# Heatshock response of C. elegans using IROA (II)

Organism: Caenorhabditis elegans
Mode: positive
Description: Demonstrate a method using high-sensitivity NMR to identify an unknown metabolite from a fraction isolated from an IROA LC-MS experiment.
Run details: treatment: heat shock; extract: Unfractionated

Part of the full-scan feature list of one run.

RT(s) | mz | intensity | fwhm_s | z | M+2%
705 | 267.1720 | 6.8e7 | 3 | 1 | 1
709 | 84.0808 | 2.4e7 | 6 | - | -
711 | 501.3789 | 3.6e7 | 4 | - | -
711 | 502.3823 | 3.3e7 | 4 | - | -
711 | 500.3757 | 2.8e7 | 4 | - | -
711 | 503.3856 | 2.1e7 | 4 | 1 | 2
711 | 480.3089 | 7.1e7 | 4 | - | -
711 | 481.3121 | 6.9e7 | 4 | - | -
711 | 482.3154 | 3.8e7 | 4 | 1 | 15
713 | 83.0604 | 5.4e7 | 5 | - | -
714 | 84.0808 | 2.4e7 | 5 | - | -
715 | 523.3589 | 2.2e8 | 5 | - | -
715 | 522.3557 | 2.0e8 | 5 | - | -
715 | 524.3621 | 1.3e8 | 5 | 1 | 13
715 | 546.4355 | 1.1e8 | 5 | - | -
715 | 545.4322 | 9.4e7 | 5 | - | -
715 | 547.4387 | 9.2e7 | 5 | 1 | 2
715 | 544.4289 | 6.8e7 | 5 | - | -
715 | 543.4256 | 4.3e7 | 5 | - | -
715 | 542.4223 | 2.3e7 | 5 | - | -
717 | 83.0604 | 5.3e7 | 6 | - | -
720 | 84.0808 | 2.5e7 | 5 | - | -
721 | 300.3121 | 1.8e8 | 3 | - | -
721 | 284.2587 | 1.7e8 | 3 | - | -
721 | 301.3153 | 1.5e8 | 3 | - | -
721 | 299.3089 | 1.5e8 | 3 | - | -
721 | 285.2620 | 1.4e8 | 3 | - | -
721 | 298.3056 | 8.5e7 | 3 | - | -
721 | 286.2653 | 6.2e7 | 3 | - | -
721 | 297.3023 | 4.1e7 | 3 | - | -
721 | 287.2686 | 2.4e7 | 3 | - | -
722 | 84.0808 | 2.5e7 | 4 | - | -
723 | 83.0604 | 4.9e7 | 5 | - | -
724 | 469.3119 | 3.7e7 | 3 | - | -
724 | 468.3086 | 3.3e7 | 3 | - | -
726 | 84.0808 | 2.3e7 | 3 | - | -
728 | 511.3591 | 6.6e7 | 4 | - | -
728 | 510.3558 | 5.3e7 | 4 | - | -
728 | 512.3623 | 4.0e7 | 4 | 1 | 12
728 | 532.4293 | 2.9e7 | 4 | - | -
728 | 533.4325 | 2.7e7 | 4 | - | -
728 | 531.4260 | 2.5e7 | 4 | - | -
730 | 83.0604 | 4.5e7 | 2 | - | -
737 | 399.2507 | 7.8e7 | 4 | 1 | 3
737 | 83.0604 | 5.0e7 | 3 | - | -
738 | 549.3748 | 4.9e7 | 3 | - | -
738 | 548.3714 | 3.7e7 | 3 | - | -
738 | 550.3780 | 3.2e7 | 3 | 1 | 16
738 | 573.4550 | 3.1e7 | 3 | - | -
738 | 574.4583 | 2.9e7 | 4 | - | -
738 | 572.4517 | 2.6e7 | 4 | - | -
738 | 575.4617 | 2.1e7 | 3 | 1 | 2
745 | 84.0809 | 2.2e7 | 2 | - | -
746 | 83.0604 | 4.6e7 | 9 | - | -
749 | 84.0808 | 2.6e7 | 3 | - | -
749 | 378.3215 | 2.7e7 | 4 | 1 | 3
753 | 83.0604 | 5.0e7 | 5 | - | -
753 | 537.3746 | 4.7e7 | 4 | - | -
753 | 536.3713 | 3.8e7 | 4 | - | -
753 | 538.3779 | 2.8e7 | 4 | 1 | 14
753 | 561.4549 | 2.0e7 | 4 | - | -
754 | 83.0604 | 4.7e7 | 3 | - | -
754 | 84.0808 | 2.4e7 | 3 | - | -
758 | 84.0808 | 2.5e7 | 3 | - | -
761 | 83.0604 | 5.0e7 | 3 | - | -
763 | 537.3747 | 6.0e7 | 5 | - | -
763 | 536.3714 | 4.5e7 | 5 | - | -
763 | 538.3779 | 4.2e7 | 5 | 1 | 14
763 | 561.4548 | 3.5e7 | 4 | - | -
763 | 560.4515 | 3.2e7 | 4 | - | -
763 | 562.4582 | 2.9e7 | 4 | 1 | 2
763 | 559.4482 | 2.4e7 | 4 | - | -
763 | 83.0604 | 5.0e7 | 2 | - | -
764 | 84.0808 | 2.4e7 | 2 | - | -
764 | 83.0604 | 4.9e7 | 2 | - | -
765 | 84.0808 | 2.5e7 | 4 | - | -
766 | 83.0604 | 4.3e7 | 1 | - | -
767 | 83.0604 | 4.6e7 | 3 | - | -
774 | 83.0604 | 4.9e7 | 7 | - | -
775 | 84.0808 | 2.4e7 | 7 | - | -
775 | 483.3277 | 3.9e7 | 4 | - | -
775 | 484.3310 | 2.2e7 | 4 | 1 | 12
776 | 83.0604 | 5.0e7 | 5 | - | -
776 | 482.3244 | 3.5e7 | 4 | - | -
777 | 83.0605 | 4.4e7 | 1 | - | -
777 | 84.0808 | 2.6e7 | 3 | - | -
781 | 83.0605 | 4.7e7 | 2 | - | -
782 | 525.3747 | 2.5e7 | 4 | - | -
782 | 524.3713 | 2.0e7 | 4 | - | -
783 | 83.0604 | 5.4e7 | 3 | - | -
783 | 546.4001 | 2.5e7 | 6 | 1 | -
785 | 83.0604 | 4.7e7 | 1 | - | -
787 | 502.3737 | 2.9e7 | 6 | 1 | 6
787 | 84.0808 | 2.6e7 | 1 | - | -
788 | 83.0604 | 4.3e7 | 1 | - | -
789 | 458.3475 | 3.4e7 | 6 | 1 | -
789 | 414.3214 | 2.8e7 | 6 | 1 | 4
790 | 83.0604 | 4.7e7 | 3 | - | -
791 | 84.0808 | 2.6e7 | 8 | - | -
794 | 83.0604 | 4.6e7 | 2 | - | -
795 | 83.0604 | 4.4e7 | 2 | - | -
797 | 84.0808 | 2.6e7 | 6 | - | -
799 | 83.0604 | 4.4e7 | 2 | - | -
800 | 83.0605 | 4.4e7 | 1 | - | -
800 | 84.0808 | 2.6e7 | 2 | - | -
803 | 84.0808 | 2.5e7 | 4 | - | -
804 | 83.0604 | 4.7e7 | 4 | 1 | -
805 | 469.3489 | 2.6e7 | 4 | - | -
805 | 83.0604 | 4.9e7 | 3 | - | -
806 | 486.3958 | 2.6e7 | 5 | - | -
807 | 467.3330 | 5.9e7 | 5 | 1 | -
807 | 466.3297 | 5.3e7 | 5 | - | -
807 | 487.3991 | 2.9e7 | 5 | - | -
807 | 488.4027 | 2.4e7 | 5 | 1 | -
808 | 83.0604 | 5.0e7 | 5 | - | -
808 | 84.0808 | 2.6e7 | 6 | - | -
811 | 84.0808 | 2.3e7 | 1 | - | -
812 | 83.0604 | 4.2e7 | 4 | - | -
812 | 84.0808 | 2.5e7 | 2 | - | -
815 | 84.0808 | 2.5e7 | 7 | - | -
817 | 83.0604 | 4.2e7 | 6 | - | -
823 | 84.0808 | 2.7e7 | 6 | - | -
823 | 83.0604 | 4.1e7 | 6 | - | -
827 | 84.0808 | 2.6e7 | 3 | - | -
828 | 83.0605 | 4.0e7 | 2 | - | -
831 | 83.0605 | 4.1e7 | 1 | - | -
832 | 84.0808 | 2.6e7 | 5 | - | -
835 | 83.0604 | 3.6e7 | 1 | - | -
836 | 84.0809 | 2.4e7 | 2 | - | -
837 | 83.0604 | 3.9e7 | 4 | - | -
838 | 84.0808 | 2.5e7 | 6 | - | -
845 | 84.0808 | 2.7e7 | 10 | - | -
847 | 782.5671 | 2.0e7 | 5 | 1 | 17
848 | 83.0604 | 4.6e7 | 9 | - | -
852 | 102.0339 | 2.9e7 | 2 | - | -
852 | 84.0808 | 2.5e7 | 26 | - | -
852 | 83.0605 | 3.0e7 | 2 | - | -
853 | 102.0339 | 5.5e7 | 1 | - | -
853 | 450.3789 | 2.0e7 | 4 | 1 | 4
854 | 102.0339 | 8.6e7 | 1 | - | -
858 | 94.0451 | 2.5e7 | 7 | 1 | -
858 | 81.5204 | 6.7e7 | 3 | - | -
858 | 102.5353 | 4.1e7 | 3 | - | -
859 | 81.5205 | 7.9e7 | 2 | - | -
859 | 90.5260 | 3.3e7 | 2 | - | -
859 | 102.0339 | 5.8e8 | 2 | 1 | 3
859 | 90.5259 | 3.6e7 | 5 | - | -
859 | 125.9862 | 3.5e7 | 7 | 1 | -
859 | 111.0391 | 3.0e7 | 8 | - | -
859 | 208.0394 | 2.7e7 | 6 | 1 | -
859 | 123.0487 | 2.6e7 | 7 | - | -
860 | 122.5471 | 2.4e8 | 7 | - | -
860 | 167.0128 | 1.7e8 | 7 | 1 | -
860 | 139.0179 | 2.0e7 | 8 | 1 | 2
860 | 81.5205 | 8.4e7 | 3 | - | -
860 | 102.5354 | 5.3e7 | 5 | - | -
861 | 111.5191 | 2.0e7 | 7 | - | -
861 | 109.5218 | 4.3e7 | 8 | - | -
863 | 89.5067 | 3.1e7 | 3 | - | -
863 | 131.5336 | 3.3e7 | 11 | 1 | 6
863 | 111.0202 | 9.7e7 | 11 | 1 | -
864 | 112.0179 | 4.0e7 | 10 | - | -
864 | 89.5067 | 3.7e7 | 2 | - | -
865 | 110.5218 | 2.0e7 | 5 | - | -
865 | 89.5065 | 3.5e7 | 2 | - | -
867 | 89.5067 | 3.7e7 | 2 | - | -
868 | 110.0201 | 2.5e8 | 25 | - | -
871 | 89.5067 | 3.7e7 | 4 | - | -
872 | 89.5066 | 3.4e7 | 2 | - | -
876 | 84.0809 | 2.1e7 | 2 | - | -
879 | 102.0339 | 8.7e7 | 4 | - | -
882 | 89.5067 | 2.8e7 | 12 | - | -
883 | 84.0808 | 2.3e7 | 2 | - | -
885 | 84.0808 | 2.4e7 | 3 | - | -
889 | 84.0808 | 2.4e7 | 3 | - | -
893 | 89.5067 | 2.0e7 | 2 | - | -
894 | 84.0808 | 2.5e7 | 4 | - | -
899 | 84.0809 | 2.0e7 | 2 | - | -
